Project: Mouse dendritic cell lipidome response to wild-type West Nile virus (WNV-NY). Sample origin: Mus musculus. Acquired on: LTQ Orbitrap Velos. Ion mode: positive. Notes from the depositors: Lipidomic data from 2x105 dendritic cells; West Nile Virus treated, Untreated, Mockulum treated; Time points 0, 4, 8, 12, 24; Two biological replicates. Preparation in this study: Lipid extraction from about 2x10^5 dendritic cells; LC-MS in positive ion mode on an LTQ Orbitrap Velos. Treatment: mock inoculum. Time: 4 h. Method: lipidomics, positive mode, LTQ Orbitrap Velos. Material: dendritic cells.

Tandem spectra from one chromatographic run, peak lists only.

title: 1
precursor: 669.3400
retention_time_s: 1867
mzs: [181.0279, 189.0329, 227.0489, 245.0962, 283.1123, 313.1231, 339.1757, 369.1866, 383.2021, 501.1488, 557.2120, 613.2753, 669.3384]
intensities: [23, 3, 4, 9, 13, 32, 4, 100, 3, 4, 48, 79, 32]

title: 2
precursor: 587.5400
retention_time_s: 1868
mzs: [193.1951, 219.0409, 220.2660, 305.2249, 307.1563, 312.3372, 369.6763, 370.3929, 375.3729, 383.3234, 397.2138, 398.9474, 404.2660, 412.3894, 446.5468, 551.2497, 552.5826, 556.3982, 569.5067, 570.4644, 571.5279, 576.8239]
intensities: [7, 8, 7, 6, 6, 10, 7, 16, 12, 6, 17, 8, 8, 8, 100, 7, 7, 7, 51, 15, 10, 11]

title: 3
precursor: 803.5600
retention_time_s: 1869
mzs: [203.0850, 204.1660, 219.0896, 220.0941, 221.1525, 352.0005, 505.3107, 522.2131, 562.2935, 617.4341, 661.9644, 663.2756, 663.8809, 709.4847, 729.5361, 730.5179, 785.4775, 786.4746]
intensities: [7, 4, 100, 69, 20, 3, 5, 5, 4, 3, 4, 5, 16, 3, 6, 21, 20, 47]

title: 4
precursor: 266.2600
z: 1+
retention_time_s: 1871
mzs: [81.0927, 95.0971, 97.1261, 109.1002, 111.1391, 121.1485, 123.0727, 125.1633, 135.0791, 136.0842, 137.1313, 149.1188, 151.1742, 152.1784, 155.1123, 163.1918, 164.1923, 165.0994, 177.1074, 191.2281, 247.2133, 248.2081]
intensities: [8, 10, 9, 9, 9, 3, 6, 4, 6, 4, 5, 9, 9, 6, 3, 5, 5, 5, 4, 4, 57, 100]

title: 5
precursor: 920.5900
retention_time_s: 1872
mzs: [582.4502, 583.2676, 637.4002, 638.4020, 639.3837, 640.3770]
intensities: [4, 5, 22, 100, 93, 3]

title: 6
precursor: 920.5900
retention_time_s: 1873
mzs: [582.3282, 637.3278, 638.3495, 639.3378]
intensities: [3, 25, 84, 100]

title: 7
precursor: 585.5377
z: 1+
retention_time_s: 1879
mzs: [220.0926, 303.0076, 304.2951, 311.3607, 321.6775, 398.1843, 444.2860, 445.0870, 487.8298, 502.6071, 503.4080, 528.2050, 529.2027, 567.3394, 568.5581, 576.3623, 580.5248]
intensities: [10, 3, 4, 5, 4, 4, 100, 50, 7, 6, 3, 11, 11, 8, 7, 3, 4]

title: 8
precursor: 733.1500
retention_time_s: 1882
mzs: [184.0608, 185.0624, 264.2601, 265.3279, 282.3021, 390.4791, 408.3886, 409.4621, 451.4872, 452.1971, 578.8279, 592.3596, 593.0520, 604.3724, 672.4835, 673.4760, 676.9922, 677.6897, 698.1780, 715.6324]
intensities: [100, 3, 35, 7, 5, 21, 24, 11, 16, 18, 3, 83, 6, 39, 5, 8, 6, 3, 3, 17]

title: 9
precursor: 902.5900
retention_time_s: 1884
mzs: [235.2154, 452.4390, 578.7028, 584.4016, 603.6155, 619.2256, 621.4852, 759.7859, 885.3757, 886.0343, 887.7235]
intensities: [6, 13, 8, 18, 33, 4, 100, 29, 6, 7, 13]

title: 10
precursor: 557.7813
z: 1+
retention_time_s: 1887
mzs: [189.0324, 227.0496, 245.0966, 257.0592, 283.1126, 297.1279, 313.1232, 314.1273, 327.1392, 501.1519]
intensities: [5, 6, 6, 3, 10, 3, 100, 14, 4, 9]

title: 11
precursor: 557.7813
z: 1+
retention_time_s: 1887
mzs: [283.1738, 311.3273, 313.1129, 314.1187, 501.2013, 502.1787, 522.6462, 539.5479, 540.6057]
intensities: [5, 5, 100, 14, 48, 13, 10, 7, 30]

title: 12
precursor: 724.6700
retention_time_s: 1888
mzs: [361.3122, 364.2996, 405.8670, 411.9862, 443.1505, 444.9666, 468.1877, 479.2818, 509.9344, 534.1207, 583.6531, 584.4781, 621.6047, 637.4861, 639.3134, 655.5210, 663.7527, 669.5643, 695.3055, 703.4901, 706.4087, 707.5217]
intensities: [27, 72, 5, 5, 27, 6, 3, 5, 4, 3, 100, 5, 3, 7, 6, 11, 7, 7, 3, 5, 15, 16]

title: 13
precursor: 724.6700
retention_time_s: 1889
mzs: [361.2912, 364.3393, 456.3938, 468.2322, 510.7419, 582.6477, 583.9404, 607.9370, 627.4482, 629.0562, 639.2366, 669.0796, 692.5536, 695.3595, 706.5236, 707.3733]
intensities: [18, 66, 7, 4, 5, 23, 100, 7, 7, 4, 7, 4, 3, 4, 31, 6]

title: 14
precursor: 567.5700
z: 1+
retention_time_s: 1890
mzs: [282.2764, 283.3235, 284.2467, 285.1915, 337.1458, 349.2573, 379.2839, 451.5017, 457.2350, 481.4869, 495.4567, 510.2769, 511.2318, 512.0508, 525.2841, 529.3868, 531.3024, 532.2804, 549.4640, 550.4973, 551.4833, 559.4673]
intensities: [31, 22, 24, 22, 24, 10, 14, 9, 94, 12, 28, 35, 100, 11, 18, 23, 17, 16, 63, 14, 11, 12]

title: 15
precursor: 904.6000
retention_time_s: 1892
mzs: [283.2353, 388.3337, 441.4016, 492.9101, 548.4933, 586.6259, 593.9289, 604.6777, 605.5560, 622.8781, 623.6545, 637.4133, 638.4411, 734.3101, 746.5845, 844.0011, 868.4581, 874.2108, 886.7458, 887.7657, 889.9640, 904.6123]
intensities: [45, 18, 14, 27, 25, 93, 23, 41, 56, 35, 86, 39, 33, 23, 14, 32, 26, 22, 29, 100, 27, 51]

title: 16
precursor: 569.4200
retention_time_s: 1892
mzs: [287.3282, 288.2754, 339.4136, 428.0139, 429.0103, 441.9309, 479.3883, 497.4683, 513.2620, 539.9608, 551.5295, 552.5183, 560.7106]
intensities: [4, 100, 8, 4, 13, 4, 3, 8, 22, 5, 14, 4, 5]

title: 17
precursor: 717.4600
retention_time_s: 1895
mzs: [191.0836, 410.1977, 436.2377, 532.2670, 576.5774, 588.4214, 644.3750, 661.4580, 698.7192, 699.8685, 700.5015]
intensities: [12, 4, 3, 8, 3, 5, 38, 3, 3, 15, 100]

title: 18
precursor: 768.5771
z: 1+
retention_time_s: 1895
mzs: [147.1184, 184.0751, 319.1123, 375.1758, 431.2385, 487.3046]
intensities: [14, 10, 7, 100, 46, 6]

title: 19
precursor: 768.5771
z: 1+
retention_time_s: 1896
mzs: [375.1917, 431.2370, 487.2453, 487.8753, 627.5109]
intensities: [8, 26, 100, 4, 38]

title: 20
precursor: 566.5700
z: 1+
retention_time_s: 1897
mzs: [267.3359, 282.2700, 283.3169, 284.3109, 285.2001, 336.1818, 509.4135, 510.2864, 548.5603]
intensities: [4, 36, 100, 91, 41, 4, 10, 37, 7]

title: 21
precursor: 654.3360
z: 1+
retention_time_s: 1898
mzs: [118.8454, 134.0713, 138.1680, 138.9909, 173.0907, 216.2600, 284.2796, 311.3018, 334.9359, 336.9800, 371.1828, 372.1858, 373.1794, 400.9373, 405.9426, 428.7962, 448.1828, 525.1902, 572.1916, 581.2490, 637.3112]
intensities: [5, 5, 5, 5, 5, 5, 5, 6, 6, 5, 8, 13, 100, 4, 5, 5, 6, 7, 5, 31, 11]

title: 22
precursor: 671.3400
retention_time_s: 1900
mzs: [181.0276, 283.2653, 284.2694, 313.1235, 315.1270, 369.1863, 370.1898, 371.1924, 558.2120, 559.2177, 614.2766, 615.2813, 671.3447]
intensities: [4, 12, 11, 5, 3, 16, 25, 22, 9, 20, 17, 90, 100]

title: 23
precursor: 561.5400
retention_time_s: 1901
mzs: [189.2036, 221.1735, 251.3179, 263.2744, 291.2841, 302.1999, 339.9502, 417.3618, 421.0362, 447.3322, 451.4408, 474.2584, 501.3838, 515.5533, 525.3782, 527.6394, 529.5195, 533.9060, 543.5149, 544.6282, 546.0865, 559.2458]
intensities: [6, 6, 5, 19, 18, 6, 6, 5, 5, 7, 4, 4, 8, 9, 4, 7, 4, 8, 44, 100, 6, 4]

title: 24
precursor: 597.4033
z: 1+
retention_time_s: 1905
mzs: [219.1765, 283.2663, 284.2676, 350.2073, 367.3360, 455.1403]
intensities: [12, 3, 4, 5, 3, 100]

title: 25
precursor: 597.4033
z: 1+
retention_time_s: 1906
mzs: [219.1204, 455.1241, 456.3145, 457.1069, 541.3134, 579.6151, 580.4081]
intensities: [100, 68, 34, 8, 4, 7, 12]

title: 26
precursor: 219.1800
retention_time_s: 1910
mzs: [57.0845, 107.1070, 121.0604, 135.0303, 149.0475, 163.1758, 191.1598, 203.1760]
intensities: [23, 48, 100, 93, 100, 62, 7, 7]

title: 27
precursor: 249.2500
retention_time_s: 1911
mzs: [103.0349, 122.0962, 122.1055, 131.9184, 136.1219, 137.1253, 149.1293, 150.1371, 164.1530, 179.1718, 182.0475]
intensities: [43, 41, 91, 34, 85, 84, 39, 100, 41, 83, 43]

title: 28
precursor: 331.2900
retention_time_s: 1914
mzs: [98.9850, 105.0432, 175.0173, 175.0932, 177.8486, 182.1441, 194.8859, 237.1694, 247.2424, 302.3549]
intensities: [18, 12, 100, 15, 14, 13, 13, 13, 17, 14]

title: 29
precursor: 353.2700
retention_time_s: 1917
mzs: [95.0871, 97.1021, 109.1026, 111.1182, 121.1024, 123.1180, 137.1340, 151.1503, 247.2456, 248.2485, 265.2546, 266.2583, 281.2515, 282.2826, 283.2841, 353.2698]
intensities: [1, 1, 1, 1, 1, 1, 1, 1, 1, 1, 1, 1, 1, 2, 1, 100]

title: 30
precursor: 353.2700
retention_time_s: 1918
mzs: [88.0522, 109.0744, 114.1310, 127.1364, 137.0645, 165.1165, 177.1101, 191.1753, 193.2350, 205.2135, 225.1907, 245.2877, 263.2884, 265.2815, 281.3229, 293.3631, 294.3152, 295.2637, 297.2829, 299.3701, 318.3853, 335.2523]
intensities: [91, 21, 7, 8, 16, 19, 5, 18, 22, 8, 8, 10, 13, 18, 58, 8, 9, 7, 11, 11, 13, 100]

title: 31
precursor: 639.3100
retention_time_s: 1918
mzs: [147.1185, 331.1333, 337.0276, 338.0297, 339.0330, 393.0906, 394.0932, 395.0955, 433.1573, 471.1287, 525.1821, 526.1879, 527.1912, 582.2511, 583.2544, 639.3149]
intensities: [3, 4, 4, 6, 4, 8, 15, 12, 6, 5, 3, 18, 39, 21, 100, 12]

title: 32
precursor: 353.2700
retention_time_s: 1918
mzs: [89.1250, 95.0802, 109.1328, 123.0641, 137.1275, 151.1320, 165.0490, 179.2085, 191.1922, 193.0937, 247.2608, 248.2990, 265.2318, 266.2676, 281.1699, 282.2995, 283.2973, 293.3418, 295.2981, 317.3555, 335.3603, 336.3966]
intensities: [12, 9, 13, 14, 9, 16, 18, 13, 15, 24, 14, 10, 16, 9, 52, 26, 46, 7, 9, 43, 100, 26]

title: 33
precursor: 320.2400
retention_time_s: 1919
mzs: [96.0609, 109.1024, 205.1951, 259.9010, 261.7198, 263.0502, 264.0530, 269.0091, 293.1381, 318.2229]
intensities: [5, 8, 6, 5, 5, 27, 100, 6, 5, 8]

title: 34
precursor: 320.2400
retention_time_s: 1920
mzs: [143.0976, 147.0922, 149.0985, 151.1927, 179.1532, 220.2787, 223.2242, 226.8057, 238.2862, 239.1823, 248.1019, 255.2080, 257.2901, 259.9268, 263.1691, 264.1239, 277.2534, 284.9955, 291.0440, 302.2460, 303.2954, 311.7607]
intensities: [7, 10, 5, 5, 5, 4, 19, 4, 6, 13, 4, 7, 4, 7, 44, 100, 4, 15, 5, 76, 27, 7]

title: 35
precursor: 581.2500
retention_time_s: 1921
mzs: [239.0496, 337.0275, 393.0911, 469.1231, 525.1859, 581.2496]
intensities: [2, 8, 20, 7, 59, 100]

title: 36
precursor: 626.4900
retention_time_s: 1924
mzs: [283.2140, 608.8437, 609.5086]
intensities: [37, 11, 100]

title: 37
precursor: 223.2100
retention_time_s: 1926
mzs: [95.1153, 97.0902, 109.1371, 111.1383, 121.1590, 123.1324, 125.1165, 135.1460, 149.1949, 205.2012]
intensities: [5, 5, 10, 5, 3, 13, 4, 10, 10, 100]

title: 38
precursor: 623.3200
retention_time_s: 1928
mzs: [271.2582, 272.1891, 279.1814, 280.1124, 296.2003, 321.0998, 335.1794, 336.1707, 351.1442, 352.1473, 377.1321, 378.0792, 417.2425, 433.1457, 434.1593, 435.1419, 454.1180, 509.3236, 510.2308, 511.2235, 566.3223, 567.2683]
intensities: [6, 7, 5, 5, 6, 6, 7, 7, 6, 8, 11, 10, 13, 61, 100, 26, 9, 6, 30, 31, 31, 80]

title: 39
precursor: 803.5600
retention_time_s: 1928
mzs: [203.1044, 204.1440, 219.1392, 220.1353, 221.1297, 505.1987, 522.3037, 561.4041, 617.6395, 674.3568, 709.3706, 729.5334, 730.5676, 768.6243, 785.6337, 786.5851]
intensities: [6, 4, 100, 91, 28, 4, 5, 6, 5, 5, 5, 5, 16, 3, 22, 55]

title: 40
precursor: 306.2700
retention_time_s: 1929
mzs: [98.0710, 121.0344, 137.1368, 149.0952, 163.0657, 168.1446, 187.1588, 193.1922, 201.2452, 208.2515, 229.2519, 234.9806, 236.1767, 238.2854, 246.2089, 250.1114, 264.1216, 277.1613, 278.1412, 288.3210, 289.2904]
intensities: [5, 10, 6, 11, 8, 9, 9, 13, 12, 9, 7, 6, 27, 8, 16, 9, 8, 8, 11, 63, 100]

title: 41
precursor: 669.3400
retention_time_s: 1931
mzs: [181.0278, 189.0329, 245.0960, 283.1122, 313.1230, 339.1750, 369.1863, 383.2023, 501.1479, 557.2117, 613.2748, 669.3376]
intensities: [23, 4, 9, 14, 28, 3, 100, 3, 4, 47, 74, 31]

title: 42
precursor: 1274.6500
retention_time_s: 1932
mzs: [525.2462, 581.3839, 582.3309, 584.0529, 636.6771, 637.4211, 638.3746, 659.4979, 963.9329, 992.8208, 1020.2847, 1026.5569, 1118.2437, 1232.1458, 1242.7100, 1244.4557, 1257.9193]
intensities: [13, 45, 24, 5, 8, 100, 60, 3, 9, 5, 8, 15, 20, 14, 5, 15, 4]

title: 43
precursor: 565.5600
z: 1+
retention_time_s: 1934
mzs: [282.2507, 283.2975, 284.2892, 509.3605]
intensities: [46, 100, 47, 18]

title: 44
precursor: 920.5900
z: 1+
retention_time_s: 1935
mzs: [637.3472, 638.3081, 639.3266]
intensities: [30, 69, 100]

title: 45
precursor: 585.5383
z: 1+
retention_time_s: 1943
mzs: [169.1516, 218.1352, 219.1985, 220.1200, 221.1557, 287.1372, 318.0448, 353.1338, 399.1760, 425.1803, 444.3416, 475.3497, 505.4132, 524.7437, 529.1696, 530.4987, 549.4446, 553.2128, 557.5583, 567.5841, 568.4873, 569.3451]
intensities: [13, 6, 36, 16, 8, 8, 11, 25, 6, 7, 18, 8, 9, 13, 100, 9, 12, 9, 15, 36, 74, 18]

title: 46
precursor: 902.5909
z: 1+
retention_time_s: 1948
mzs: [416.2702, 470.4362, 488.2731, 492.2158, 503.5699, 550.2673, 577.1075, 621.3694, 622.2301, 790.4661, 824.5620, 846.4978, 884.9513, 886.3862]
intensities: [5, 3, 5, 17, 13, 100, 4, 43, 5, 7, 7, 23, 8, 15]

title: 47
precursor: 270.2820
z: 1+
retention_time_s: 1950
mzs: [57.0775, 71.0850, 116.1268, 130.1214, 158.1511, 172.1804, 186.2084, 198.1337, 200.2275, 209.1707, 210.1077, 216.2527, 224.1503, 228.2242, 233.2130, 235.1841, 238.0739, 252.2763, 253.1159, 254.2355, 261.1774, 262.2071]
intensities: [4, 8, 9, 11, 60, 7, 11, 5, 8, 5, 5, 6, 6, 9, 6, 6, 6, 100, 18, 5, 6, 5]

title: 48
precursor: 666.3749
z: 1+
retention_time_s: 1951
mzs: [271.2084, 279.1174, 335.1805, 433.1586, 453.1278, 509.1903, 565.2535, 621.3166]
intensities: [7, 8, 10, 4, 6, 37, 15, 100]

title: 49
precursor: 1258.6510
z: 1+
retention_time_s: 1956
mzs: [660.3891, 702.3298, 762.8341, 837.5841, 841.4625, 844.0232, 902.6445, 908.4413, 939.8202, 977.6920, 994.5717, 999.8549, 1006.8225, 1040.6593, 1043.8175, 1055.6001, 1173.9153, 1182.8159, 1196.4974, 1214.9540, 1233.2429]
intensities: [57, 41, 23, 35, 55, 85, 49, 39, 98, 92, 33, 21, 82, 32, 42, 20, 30, 46, 100, 59, 60]

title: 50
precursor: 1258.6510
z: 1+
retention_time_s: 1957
mzs: [396.9716, 622.5251, 629.5287, 658.3707, 734.6531, 750.3828, 777.8209, 956.6249, 977.6569, 1157.9005, 1195.6877, 1204.5697, 1240.8357]
intensities: [24, 52, 22, 72, 34, 100, 27, 33, 26, 68, 29, 51, 22]

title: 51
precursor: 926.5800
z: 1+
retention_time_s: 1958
mzs: [412.9272, 435.2590, 469.3575, 538.1498, 558.5322, 585.3792, 615.9161, 621.4484, 644.5676, 645.5270, 707.3937, 776.7588, 782.6450, 800.7456, 866.3304, 870.7015, 896.3440, 897.6925, 899.8116, 906.4272, 909.9823, 917.2443]
intensities: [44, 44, 39, 36, 29, 37, 53, 35, 100, 29, 54, 46, 33, 52, 29, 30, 32, 33, 43, 33, 43, 54]

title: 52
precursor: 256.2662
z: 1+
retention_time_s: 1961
mzs: [102.0916, 110.1319, 116.0449, 121.0253, 128.1505, 135.1255, 158.0272, 169.1256, 186.2077, 215.1044, 238.1339, 239.2721]
intensities: [100, 12, 29, 7, 16, 13, 5, 14, 16, 26, 81, 22]

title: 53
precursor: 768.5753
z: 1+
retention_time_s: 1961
mzs: [184.0751, 311.2975, 319.1124, 375.1758, 431.2385]
intensities: [17, 5, 27, 100, 13]

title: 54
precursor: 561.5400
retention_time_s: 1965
mzs: [245.2765, 280.2303, 282.2710, 299.2726, 311.3218, 418.2530, 430.8689, 431.7322, 432.4879, 457.4579, 487.4763, 489.5429, 501.4640, 505.2009, 509.5837, 515.4544, 516.8995, 525.6472, 526.5400, 531.3739, 543.5032, 544.6341]
intensities: [8, 100, 42, 4, 3, 6, 4, 4, 4, 8, 3, 4, 5, 8, 4, 3, 5, 6, 29, 4, 22, 67]

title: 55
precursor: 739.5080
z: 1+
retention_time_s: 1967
mzs: [219.1612, 303.1561, 521.3738, 522.0968, 721.5874]
intensities: [28, 17, 100, 4, 8]

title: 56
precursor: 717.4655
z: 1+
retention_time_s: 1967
mzs: [95.1070, 117.0920, 118.0588, 133.0873, 184.0750, 191.1445, 218.1345, 219.1776, 246.1866, 281.1273, 311.2971, 352.7169, 354.1932, 404.2675, 563.0662, 659.2859, 696.7170, 717.4607]
intensities: [6, 10, 6, 20, 43, 47, 6, 9, 5, 17, 100, 6, 7, 6, 7, 8, 7, 98]

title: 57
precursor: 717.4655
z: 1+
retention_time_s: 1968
mzs: [191.0536, 311.2340, 410.2832, 532.1979, 588.2679, 644.3140, 661.4290, 700.3362]
intensities: [7, 5, 5, 7, 4, 30, 7, 100]

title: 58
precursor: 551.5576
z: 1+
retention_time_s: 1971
mzs: [184.1254, 239.1744, 265.3195, 270.3133, 281.3503, 282.2758, 295.3227, 309.2834, 310.3848, 327.3395, 422.4347, 433.5322, 461.4532, 479.5333, 491.3462, 493.4676, 495.4194, 505.5668, 515.4944, 519.4163, 533.4913, 534.6001]
intensities: [10, 7, 5, 71, 18, 100, 17, 13, 7, 6, 10, 5, 9, 18, 7, 5, 43, 9, 14, 7, 99, 11]

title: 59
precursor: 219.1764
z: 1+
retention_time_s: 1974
mzs: [93.0855, 107.1370, 119.0195, 121.0932, 135.1411, 140.9990, 145.0951, 149.1411, 163.1027, 177.1412, 189.9532, 191.1677, 201.2056, 203.0490]
intensities: [9, 55, 3, 83, 99, 12, 10, 99, 100, 51, 4, 12, 14, 17]

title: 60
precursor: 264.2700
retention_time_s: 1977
mzs: [110.0892, 111.1481, 121.0657, 123.1383, 135.1209, 137.1389, 139.1452, 149.1123, 151.1289, 153.2000, 155.1140, 163.1421, 165.1778, 183.1971, 191.2114, 247.1950, 248.1364]
intensities: [3, 8, 7, 8, 13, 11, 4, 10, 8, 4, 3, 11, 8, 3, 8, 100, 5]

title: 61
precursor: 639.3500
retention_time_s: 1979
mzs: [387.1970, 394.0946, 433.1573, 526.1882, 527.1918, 582.2513, 583.2546]
intensities: [5, 3, 6, 7, 16, 22, 100]

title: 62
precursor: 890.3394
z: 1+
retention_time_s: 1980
mzs: [147.0220, 165.0326, 206.0592, 215.1454, 241.1972, 271.2083, 279.1178, 321.0308, 335.1808, 361.1014, 377.0951, 394.2170, 402.1270, 417.1628, 418.1214, 458.1898, 474.1853]
intensities: [4, 4, 5, 7, 6, 11, 6, 6, 6, 4, 13, 5, 47, 38, 33, 70, 100]

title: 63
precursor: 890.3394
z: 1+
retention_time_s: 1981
mzs: [402.0985, 417.1797, 418.1629, 458.2131, 474.1880, 474.8702, 684.2141, 834.2596]
intensities: [5, 20, 12, 53, 100, 4, 20, 8]
